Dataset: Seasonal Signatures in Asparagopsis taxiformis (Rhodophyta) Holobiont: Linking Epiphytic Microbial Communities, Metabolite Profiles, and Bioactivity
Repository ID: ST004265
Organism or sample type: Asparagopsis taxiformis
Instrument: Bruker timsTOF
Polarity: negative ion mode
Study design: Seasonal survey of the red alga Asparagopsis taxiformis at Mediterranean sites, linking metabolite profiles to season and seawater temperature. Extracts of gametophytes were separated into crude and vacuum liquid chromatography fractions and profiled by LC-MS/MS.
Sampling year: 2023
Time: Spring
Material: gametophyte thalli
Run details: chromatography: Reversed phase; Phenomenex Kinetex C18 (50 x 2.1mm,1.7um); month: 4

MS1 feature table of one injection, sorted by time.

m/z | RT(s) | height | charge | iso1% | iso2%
140.978 | 8 | 1.4e3 | - | - | -
224.917 | 9 | 1.5e3 | - | - | -
500.816 | 17 | 1.3e3 | - | - | -
162.960 | 20 | 1.1e3 | - | - | -
116.951 | 22 | 1.4e3 | - | - | -
201.004 | 28 | 3.6e3 | - | - | -
116.972 | 28 | 2.5e3 | - | - | -
174.902 | 30 | 3.7e3 | - | - | -
532.538 | 30 | 3.2e3 | - | - | -
408.725 | 30 | 3.2e3 | - | - | -
418.692 | 30 | 3.1e3 | - | - | -
406.727 | 30 | 2.8e3 | - | - | -
140.873 | 30 | 2.7e3 | - | - | -
253.093 | 32 | 3.7e3 | - | - | -
304.786 | 32 | 3.4e3 | - | - | -
350.734 | 32 | 2.8e3 | - | - | -
345.016 | 32 | 2.4e3 | - | - | -
297.120 | 32 | 2.3e3 | - | - | -
200.915 | 33 | 3.0e3 | - | - | -
116.928 | 33 | 2.7e3 | - | - | -
228.833 | 33 | 2.6e3 | - | - | -
263.013 | 33 | 2.5e3 | - | - | -
246.981 | 35 | 3.9e3 | - | - | -
222.929 | 35 | 3.5e3 | - | - | -
240.964 | 37 | 4.0e3 | - | - | -
187.010 | 37 | 2.9e3 | - | - | -
146.082 | 37 | 1.7e3 | - | - | -
160.977 | 39 | 2.8e3 | - | - | -
317.004 | 39 | 2.6e3 | - | - | -
157.036 | 39 | 2.2e3 | - | - | -
392.660 | 46 | 3.9e3 | - | - | -
390.663 | 46 | 3.7e3 | - | - | -
216.891 | 47 | 3.9e3 | - | - | -
172.941 | 49 | 1.8e3 | - | - | -
442.643 | 52 | 3.1e3 | - | - | -
439.648 | 54 | 3.8e3 | - | - | -
435.652 | 56 | 2.3e3 | - | - | -
563.554 | 62 | 3.2e3 | - | - | -
222.915 | 64 | 1.2e3 | - | - | -
190.919 | 66 | 1.6e3 | - | - | -
311.745 | 66 | 1.4e3 | - | - | -
344.741 | 73 | 1.1e3 | - | - | -
448.646 | 80 | 4.0e3 | - | - | -
366.793 | 80 | 1.2e3 | - | - | -
156.943 | 82 | 1.6e3 | - | - | -
255.233 | 86 | 1.5e3 | - | - | -
350.735 | 93 | 1.4e3 | - | - | -
200.873 | 94 | 1.6e3 | - | - | -
256.891 | 99 | 2.3e3 | - | - | -
531.629 | 100 | 2.0e3 | - | - | -
322.862 | 100 | 1.7e3 | - | - | -
332.818 | 102 | 1.3e3 | - | - | -
404.725 | 114 | 1.5e3 | - | - | -
446.640 | 115 | 3.4e3 | - | - | -
254.818 | 121 | 1.5e3 | - | - | -
426.694 | 122 | 2.5e3 | - | - | -
166.898 | 129 | 2.8e3 | - | - | -
271.844 | 129 | 2.6e3 | - | - | -
227.831 | 145 | 2.3e3 | - | - | -
244.932 | 150 | 4.1e3 | - | - | -
255.233 | 153 | 1.5e3 | - | - | -
218.006 | 154 | 1.5e3 | - | - | -
332.817 | 157 | 1.1e3 | - | - | -
122.968 | 168 | 1.5e3 | - | - | -
132.981 | 169 | 1.2e3 | - | - | -
428.827 | 177 | 1.6e3 | - | - | -
256.891 | 178 | 1.6e3 | - | - | -
156.943 | 183 | 2.7e3 | - | - | -
388.834 | 187 | 1.8e3 | - | - | -
235.905 | 193 | 2.0e3 | - | - | -
322.863 | 198 | 1.6e3 | - | - | -
346.847 | 199 | 1.5e3 | - | - | -
170.845 | 203 | 1.4e3 | - | - | -
288.887 | 204 | 3.3e3 | - | - | -
255.902 | 205 | 1.1e3 | - | - | -
264.926 | 209 | 1.9e3 | - | - | -
256.891 | 209 | 1.4e3 | - | - | -
116.951 | 210 | 2.0e3 | - | - | -
198.954 | 214 | 1.4e3 | - | - | -
194.906 | 216 | 2.3e3 | - | - | -
144.976 | 216 | 1.7e3 | - | - | -
304.918 | 219 | 1.3e3 | - | - | -
100.986 | 221 | 2.3e3 | - | - | -
350.870 | 221 | 1.3e3 | - | - | -
306.897 | 222 | 2.2e3 | - | - | -
334.816 | 231 | 2.0e3 | - | - | -
262.908 | 233 | 1.9e3 | - | - | -
116.951 | 237 | 2.0e3 | - | - | -
372.823 | 238 | 1.4e3 | - | - | -
255.233 | 242 | 1.4e3 | - | - | -
434.844 | 244 | 1.9e3 | - | - | -
312.823 | 248 | 1.3e3 | - | - | -
174.841 | 250 | 1.3e3 | - | - | -
174.993 | 251 | 1.4e3 | - | - | -
500.815 | 252 | 1.8e3 | - | - | -
334.896 | 253 | 3.9e3 | - | - | -
394.851 | 253 | 3.6e3 | - | - | -
380.762 | 254 | 2.5e3 | - | - | -
378.764 | 254 | 2.3e3 | - | - | -
420.187 | 257 | 3.5e3 | - | - | -
198.988 | 258 | 1.7e3 | - | - | -
312.914 | 260 | 2.5e3 | - | - | -
400.868 | 261 | 3.2e3 | - | - | -
464.765 | 262 | 3.0e3 | - | - | -
255.233 | 262 | 1.2e3 | - | - | -
466.763 | 263 | 3.0e3 | - | - | -
294.904 | 264 | 3.8e3 | - | - | -
350.870 | 264 | 1.5e3 | - | - | -
244.906 | 265 | 1.4e3 | - | - | -
440.860 | 266 | 1.6e3 | - | - | -
347.124 | 269 | 1.8e3 | - | - | -
162.960 | 270 | 1.7e3 | - | - | -
117.929 | 270 | 1.5e3 | - | - | -
510.586 | 271 | 2.3e3 | - | - | -
508.588 | 272 | 2.3e3 | - | - | -
184.823 | 276 | 1.5e3 | - | - | -
386.854 | 280 | 1.3e3 | - | - | -
201.026 | 280 | 1.2e3 | - | - | -
426.750 | 282 | 1.5e3 | - | - | -
180.827 | 285 | 1.6e3 | - | - | -
329.115 | 286 | 1.3e3 | - | - | -
157.123 | 289 | 2.9e3 | - | - | -
570.689 | 292 | 2.6e3 | - | - | -
354.829 | 292 | 1.3e3 | - | - | -
195.139 | 292 | 1.2e3 | - | - | -
669.043 | 293 | 1.2e3 | - | - | -
162.980 | 295 | 3.3e3 | - | - | -
164.978 | 295 | 1.4e3 | - | - | -
292.795 | 296 | 3.7e3 | - | - | -
206.930 | 296 | 2.9e3 | - | - | -
456.626 | 296 | 2.4e3 | - | - | -
448.633 | 296 | 2.3e3 | - | - | -
290.796 | 296 | 2.2e3 | - | - | -
208.928 | 297 | 2.7e3 | - | - | -
361.140 | 297 | 2.5e3 | - | - | -
150.056 | 301 | 1.9e3 | - | - | -
414.849 | 302 | 2.7e3 | - | - | -
305.963 | 302 | 2.5e3 | - | - | -
152.072 | 304 | 2.6e3 | - | - | -
154.124 | 304 | 2.5e3 | - | - | -
391.151 | 305 | 1.8e3 | - | - | -
241.204 | 305 | 1.3e3 | - | - | -
312.823 | 306 | 1.9e3 | - | - | -
276.799 | 306 | 1.3e3 | - | - | -
288.738 | 308 | 2.1e3 | - | - | -
299.044 | 308 | 2.0e3 | - | - | -
370.773 | 308 | 1.7e3 | - | - | -
353.112 | 308 | 1.6e3 | - | - | -
255.233 | 308 | 1.3e3 | - | - | -
368.776 | 309 | 3.0e3 | - | - | -
328.723 | 309 | 2.9e3 | - | - | -
284.742 | 309 | 2.1e3 | - | - | -
218.831 | 309 | 1.2e3 | - | - | -
238.754 | 311 | 2.8e3 | - | - | -
230.849 | 311 | 2.4e3 | - | - | -
276.794 | 311 | 2.4e3 | - | - | -
379.041 | 311 | 1.9e3 | - | - | -
330.720 | 311 | 1.4e3 | - | - | -
335.051 | 312 | 3.3e3 | - | - | -
160.843 | 312 | 3.2e3 | - | - | -
274.794 | 312 | 2.8e3 | - | - | -
240.752 | 312 | 2.7e3 | - | - | -
326.725 | 312 | 2.7e3 | - | - | -
196.062 | 315 | 2.6e3 | - | - | -
329.115 | 316 | 1.5e3 | - | - | -
156.943 | 316 | 1.3e3 | - | - | -
240.079 | 317 | 3.8e3 | - | - | -
389.160 | 317 | 3.1e3 | - | - | -
261.060 | 317 | 2.9e3 | - | - | -
219.070 | 318 | 3.3e3 | - | - | -
333.145 | 318 | 2.3e3 | - | - | -
504.576 | 318 | 1.8e3 | - | - | -
475.092 | 318 | 1.4e3 | - | - | -
502.578 | 319 | 1.7e3 | - | - | -
473.093 | 319 | 1.5e3 | - | - | -
301.052 | 319 | 1.4e3 | - | - | -
221.067 | 320 | 3.8e3 | - | - | -
315.135 | 320 | 1.9e3 | - | - | -
359.125 | 321 | 2.6e3 | - | - | -
241.075 | 322 | 2.2e3 | - | - | -
370.675 | 324 | 1.5e3 | - | - | -
480.175 | 326 | 1.8e3 | - | - | -
347.125 | 327 | 1.2e3 | - | - | -
313.120 | 329 | 3.9e3 | - | - | -
220.147 | 329 | 2.9e3 | - | - | -
459.260 | 330 | 2.7e3 | - | - | -
642.508 | 330 | 2.2e3 | - | - | -
640.510 | 330 | 1.9e3 | - | - | -
372.673 | 333 | 2.3e3 | - | - | -
226.108 | 334 | 2.3e3 | - | - | -
162.841 | 335 | 1.9e3 | - | - | -
652.510 | 336 | 3.4e3 | - | - | -
598.685 | 336 | 3.2e3 | - | - | -
656.506 | 336 | 3.1e3 | - | - | -
496.687 | 336 | 3.0e3 | - | - | -
504.679 | 336 | 2.8e3 | - | - | -
596.686 | 336 | 2.3e3 | - | - | -
600.681 | 336 | 1.9e3 | - | - | -
374.670 | 336 | 1.6e3 | - | - | -
402.805 | 337 | 1.6e3 | - | - | -
561.119 | 337 | 1.5e3 | - | - | -
375.156 | 338 | 3.4e3 | - | - | -
548.670 | 338 | 1.4e3 | - | - | -
443.066 | 339 | 2.6e3 | - | - | -
377.171 | 339 | 1.4e3 | - | - | -
255.233 | 339 | 1.3e3 | - | - | -
166.087 | 340 | 4.0e3 | - | - | -
441.067 | 340 | 2.6e3 | - | - | -
260.143 | 340 | 2.3e3 | - | - | -
519.063 | 340 | 1.8e3 | - | - | -
570.979 | 340 | 1.1e3 | - | - | -
679.003 | 341 | 2.4e3 | - | - | -
208.908 | 341 | 2.2e3 | - | - | -
471.260 | 342 | 2.1e3 | - | - | -
161.100 | 342 | 1.8e3 | - | - | -
419.146 | 342 | 1.5e3 | - | - | -
549.634 | 343 | 1.8e3 | - | - | -
615.167 | 343 | 1.5e3 | - | - | -
532.571 | 344 | 3.8e3 | - | - | -
530.574 | 344 | 3.4e3 | - | - | -
457.027 | 344 | 1.6e3 | - | - | -
546.672 | 344 | 1.4e3 | - | - | -
444.834 | 346 | 4.0e3 | - | - | -
122.968 | 346 | 4.0e3 | - | - | -
544.576 | 346 | 2.6e3 | - | - | -
489.053 | 346 | 1.9e3 | - | - | -
534.569 | 346 | 1.9e3 | - | - | -
162.960 | 346 | 1.5e3 | - | - | -
528.679 | 347 | 3.2e3 | - | - | -
536.584 | 347 | 3.1e3 | - | - | -
520.773 | 347 | 2.2e3 | - | - | -
526.681 | 347 | 2.1e3 | - | - | -
530.677 | 347 | 1.8e3 | - | - | -
463.172 | 348 | 3.0e3 | - | - | -
518.775 | 348 | 2.5e3 | - | - | -
518.753 | 348 | 2.1e3 | - | - | -
379.008 | 348 | 2.1e3 | - | - | -
492.779 | 348 | 1.7e3 | - | - | -
255.106 | 348 | 1.3e3 | - | - | -
478.823 | 348 | 1.3e3 | - | - | -
417.131 | 349 | 3.7e3 | - | - | -
490.781 | 349 | 1.9e3 | - | - | -
516.755 | 349 | 1.6e3 | - | - | -
431.047 | 350 | 2.3e3 | - | - | -
204.913 | 350 | 1.8e3 | - | - | -
702.494 | 350 | 1.7e3 | - | - | -
300.091 | 350 | 1.7e3 | - | - | -
182.989 | 350 | 1.3e3 | - | - | -
698.592 | 351 | 4.0e3 | - | - | -
700.496 | 351 | 3.9e3 | - | - | -
700.590 | 351 | 3.8e3 | - | - | -
702.588 | 351 | 2.4e3 | - | - | -
694.502 | 351 | 1.9e3 | - | - | -
696.593 | 351 | 1.7e3 | - | - | -
560.704 | 352 | 3.6e3 | 1 | 45 | -
583.142 | 353 | 3.5e3 | - | - | -
439.172 | 354 | 1.8e3 | - | - | -
513.076 | 354 | 1.2e3 | - | - | -
433.126 | 355 | 3.7e3 | - | - | -
287.834 | 355 | 2.6e3 | - | - | -
602.235 | 356 | 1.7e3 | - | - | -
473.276 | 357 | 2.2e3 | - | - | -
184.864 | 358 | 1.2e3 | - | - | -
140.978 | 359 | 2.2e3 | - | - | -
419.183 | 359 | 2.1e3 | - | - | -
395.246 | 359 | 1.3e3 | - | - | -
613.211 | 360 | 2.1e3 | - | - | -
239.129 | 360 | 2.1e3 | - | - | -
421.162 | 361 | 3.6e3 | - | - | -
433.161 | 361 | 1.8e3 | - | - | -
269.122 | 362 | 3.5e3 | - | - | -
393.231 | 362 | 2.9e3 | - | - | -
255.160 | 362 | 2.5e3 | - | - | -
530.551 | 365 | 3.2e3 | - | - | -
364.723 | 365 | 2.1e3 | - | - | -
277.108 | 365 | 1.5e3 | - | - | -
460.662 | 366 | 4.0e3 | - | - | -
456.834 | 366 | 3.7e3 | - | - | -
578.537 | 366 | 3.3e3 | - | - | -
370.716 | 366 | 3.3e3 | - | - | -
237.117 | 367 | 3.4e3 | - | - | -
666.613 | 367 | 3.2e3 | - | - | -
660.617 | 367 | 3.1e3 | - | - | -
218.931 | 367 | 2.6e3 | - | - | -
412.667 | 369 | 2.4e3 | - | - | -
410.670 | 370 | 2.3e3 | - | - | -
282.956 | 370 | 2.2e3 | - | - | -
629.183 | 370 | 2.0e3 | - | - | -
255.233 | 370 | 1.4e3 | - | - | -
236.106 | 370 | 1.3e3 | - | - | -
162.960 | 372 | 1.4e3 | - | - | -
254.750 | 374 | 3.9e3 | - | - | -
240.833 | 374 | 3.7e3 | - | - | -
242.831 | 374 | 2.5e3 | - | - | -
184.823 | 374 | 2.0e3 | - | - | -
283.137 | 375 | 2.8e3 | - | - | -
326.906 | 376 | 3.9e3 | - | - | -
636.619 | 376 | 2.7e3 | - | - | -
463.172 | 376 | 2.6e3 | - | - | -
634.620 | 376 | 2.3e3 | - | - | -
324.908 | 376 | 2.0e3 | - | - | -
668.563 | 376 | 1.8e3 | - | - | -
352.213 | 378 | 3.5e3 | - | - | -
627.168 | 378 | 3.0e3 | - | - | -
249.150 | 378 | 2.4e3 | - | - | -
666.564 | 378 | 1.6e3 | - | - | -
520.553 | 379 | 4.0e3 | - | - | -
702.570 | 379 | 3.2e3 | - | - | -
382.761 | 379 | 3.1e3 | - | - | -
376.767 | 379 | 2.9e3 | - | - | -
313.181 | 379 | 2.7e3 | - | - | -
127.003 | 379 | 2.1e3 | - | - | -
415.115 | 379 | 1.6e3 | - | - | -
224.029 | 381 | 2.7e3 | - | - | -
182.825 | 382 | 3.6e3 | - | - | -
315.254 | 383 | 3.4e3 | - | - | -
239.025 | 383 | 1.6e3 | - | - | -
204.913 | 383 | 1.4e3 | - | - | -
746.521 | 384 | 3.5e3 | - | - | -
351.217 | 384 | 2.4e3 | - | - | -
180.827 | 384 | 2.0e3 | - | - | -
529.057 | 385 | 1.9e3 | - | - | -
587.308 | 386 | 2.5e3 | - | - | -
647.328 | 386 | 1.8e3 | - | - | -
589.033 | 388 | 1.6e3 | - | - | -
284.972 | 389 | 2.2e3 | - | - | -
282.974 | 389 | 1.8e3 | - | - | -
760.509 | 391 | 1.4e3 | - | - | -
226.831 | 391 | 1.1e3 | - | - | -
257.155 | 392 | 3.1e3 | - | - | -
185.155 | 392 | 2.2e3 | - | - | -
662.615 | 393 | 3.4e3 | - | - | -
660.617 | 393 | 1.7e3 | - | - | -
403.176 | 393 | 1.7e3 | - | - | -
825.121 | 394 | 3.9e3 | 1 | 36 | -
230.811 | 394 | 3.5e3 | - | - | -
664.614 | 394 | 3.0e3 | - | - | -
271.228 | 394 | 2.4e3 | - | - | -
522.745 | 395 | 2.4e3 | - | - | -
762.505 | 395 | 2.2e3 | - | - | -
330.920 | 395 | 2.0e3 | - | - | -
362.910 | 395 | 2.0e3 | - | - | -
764.503 | 395 | 1.9e3 | - | - | -
360.913 | 395 | 1.4e3 | - | - | -
218.930 | 397 | 2.4e3 | - | - | -
520.747 | 397 | 2.4e3 | - | - | -
220.928 | 397 | 1.8e3 | - | - | -
431.171 | 398 | 4.0e3 | - | - | -
115.040 | 399 | 3.2e3 | - | - | -
326.924 | 399 | 2.2e3 | - | - | -
513.074 | 399 | 2.1e3 | - | - | -
385.165 | 399 | 1.8e3 | - | - | -
371.073 | 399 | 1.7e3 | - | - | -
374.839 | 399 | 1.3e3 | - | - | -
336.813 | 400 | 2.9e3 | - | - | -
305.141 | 400 | 2.5e3 | - | - | -
351.161 | 400 | 2.2e3 | - | - | -
598.241 | 400 | 1.9e3 | - | - | -
350.234 | 402 | 2.2e3 | - | - | -
332.817 | 402 | 2.0e3 | - | - | -
720.459 | 403 | 4.0e3 | - | - | -
840.416 | 403 | 3.7e3 | - | - | -
842.414 | 403 | 3.5e3 | - | - | -
844.412 | 403 | 2.9e3 | - | - | -
712.468 | 403 | 2.7e3 | - | - | -
838.418 | 403 | 2.1e3 | - | - | -
323.169 | 403 | 2.0e3 | - | - | -
766.407 | 404 | 3.0e3 | - | - | -
228.813 | 405 | 3.4e3 | - | - | -
756.418 | 405 | 3.0e3 | - | - | -
543.281 | 405 | 2.7e3 | - | - | -
269.212 | 408 | 3.4e3 | - | - | -
269.133 | 409 | 2.4e3 | - | - | -
167.144 | 409 | 1.6e3 | - | - | -
395.244 | 410 | 3.3e3 | - | - | -
690.921 | 410 | 1.9e3 | - | - | -
679.081 | 410 | 1.8e3 | - | - | -
585.229 | 410 | 1.8e3 | - | - | -
317.213 | 410 | 1.7e3 | - | - | -
655.036 | 410 | 1.4e3 | - | - | -
412.725 | 411 | 2.1e3 | - | - | -
677.081 | 411 | 1.9e3 | - | - | -
746.972 | 411 | 1.6e3 | - | - | -
414.724 | 412 | 2.2e3 | - | - | -
449.159 | 413 | 3.5e3 | - | - | -
471.141 | 413 | 3.4e3 | - | - | -
561.065 | 413 | 3.0e3 | - | - | -
383.187 | 413 | 2.6e3 | - | - | -
447.180 | 413 | 2.4e3 | - | - | -
409.167 | 413 | 2.3e3 | - | - | -
525.380 | 413 | 2.0e3 | - | - | -
475.078 | 413 | 1.6e3 | - | - | -
433.260 | 414 | 2.6e3 | - | - | -
752.486 | 414 | 2.3e3 | - | - | -
407.187 | 414 | 2.1e3 | - | - | -
380.713 | 414 | 1.3e3 | - | - | -
725.359 | 416 | 1.6e3 | - | - | -
279.164 | 417 | 2.2e3 | - | - | -
293.212 | 417 | 1.5e3 | - | - | -
365.233 | 417 | 1.5e3 | - | - | -
